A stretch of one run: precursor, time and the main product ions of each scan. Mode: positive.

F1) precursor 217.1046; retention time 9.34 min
```
- [186.1133,52]
- [217.1033,999]
```

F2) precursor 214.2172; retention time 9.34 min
```
- [185.1750,281]
- [196.1342,999]
```

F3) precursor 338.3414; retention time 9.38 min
```
- [115.0719,728]
- [125.0978,756]
- [177.1590,714]
- [191.0161,557]
- [197.0452,557]
- [278.1921,728]
- [279.0971,699]
- [320.1679,999]
- [321.3189,542]
- [323.3159,942]
```

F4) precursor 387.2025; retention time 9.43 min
```
- [123.0432,178]
- [241.1768,184]
- [327.2138,192]
- [328.2591,155]
- [341.1804,141]
- [369.2606,146]
- [372.2470,152]
- [385.2689,129]
- [385.3395,215]
- [387.2038,999]
```

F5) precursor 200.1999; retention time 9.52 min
```
- [80.3899,41]
- [166.1241,30]
- [183.1036,129]
- [200.2032,999]
```

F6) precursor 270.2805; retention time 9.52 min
```
- [119.0927,192]
- [156.1394,125]
- [171.0777,97]
- [258.9062,77]
- [270.2819,999]
```

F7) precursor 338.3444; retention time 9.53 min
```
- [121.1018,589]
- [129.1065,440]
- [133.0842,520]
- [135.1136,759]
- [158.0628,999]
- [197.0415,430]
- [319.3529,400]
- [321.2907,500]
- [321.3222,530]
- [336.3742,520]
```

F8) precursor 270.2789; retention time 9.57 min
```
- [102.0614,182]
- [151.1121,110]
- [211.1073,189]
- [223.1310,72]
- [236.2082,100]
- [253.1406,55]
- [268.2638,172]
- [270.2758,999]
```

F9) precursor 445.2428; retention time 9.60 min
```
- [113.1358,228]
- [169.0504,153]
- [265.1859,101]
- [285.9881,133]
- [305.9458,169]
- [351.8222,120]
- [443.2705,208]
- [443.3188,111]
- [443.3412,120]
- [445.2387,999]
```

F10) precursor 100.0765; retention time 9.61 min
```
- [100.0571,196]
- [100.0761,999]
```

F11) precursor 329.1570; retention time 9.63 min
```
- [111.0836,612]
- [123.0780,799]
- [157.0915,899]
- [169.0877,637]
- [185.1063,762]
- [207.1291,237]
- [286.9081,999]
- [309.2359,537]
- [327.1761,312]
- [327.2487,924]
```

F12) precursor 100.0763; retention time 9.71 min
```
- [97.8529,38]
- [100.0769,999]
```

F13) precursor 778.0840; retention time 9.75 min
```
- [265.0135,80]
- [297.9334,93]
- [317.9395,74]
- [449.9509,140]
- [521.9512,77]
- [562.9811,79]
- [581.9655,109]
- [693.9869,999]
- [694.9837,128]
- [736.0309,234]
```

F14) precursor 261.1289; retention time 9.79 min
```
- [192.1095,130]
- [202.1498,155]
- [219.0294,141]
- [261.1301,999]
```

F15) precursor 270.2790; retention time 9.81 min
```
- [142.9970,160]
- [165.1202,218]
- [187.1496,234]
- [209.1151,292]
- [209.1492,362]
- [215.1408,247]
- [228.2394,238]
- [235.1382,148]
- [242.1318,197]
- [270.2827,999]
```

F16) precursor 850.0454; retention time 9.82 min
```
- [256.9639,45]
- [319.9329,50]
- [391.9368,30]
- [431.9455,36]
- [523.9517,66]
- [563.9702,54]
- [675.9801,179]
- [808.0045,999]
- [809.0125,152]
- [850.0451,400]
```

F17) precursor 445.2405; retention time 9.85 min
```
- [124.1175,198]
- [168.1820,217]
- [184.2158,217]
- [216.0972,188]
- [295.1468,214]
- [327.1826,214]
- [399.2316,195]
- [443.2325,223]
- [443.3298,361]
- [445.2403,999]
```

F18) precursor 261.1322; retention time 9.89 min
```
- [93.0703,72]
- [107.0667,245]
- [141.1274,375]
- [237.9025,250]
- [238.0052,91]
- [259.1035,288]
- [261.1344,999]
```

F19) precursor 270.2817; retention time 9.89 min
```
- [207.1728,168]
- [209.1203,176]
- [210.1027,153]
- [224.2084,63]
- [250.0476,157]
- [255.8659,74]
- [268.3095,55]
- [270.2780,999]
```

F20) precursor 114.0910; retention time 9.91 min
```
- [113.0716,420]
- [114.0921,999]
- [114.1214,239]
```

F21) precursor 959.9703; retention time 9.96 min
```
- [208.8934,42]
- [221.1230,39]
- [293.8280,23]
- [309.9511,28]
- [393.2270,28]
- [417.7195,29]
- [561.2726,41]
- [918.2759,21]
- [957.9866,45]
- [959.9675,999]
```

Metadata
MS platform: maXis
Preparation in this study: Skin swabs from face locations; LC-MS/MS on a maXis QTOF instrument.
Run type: pooled QC
Project: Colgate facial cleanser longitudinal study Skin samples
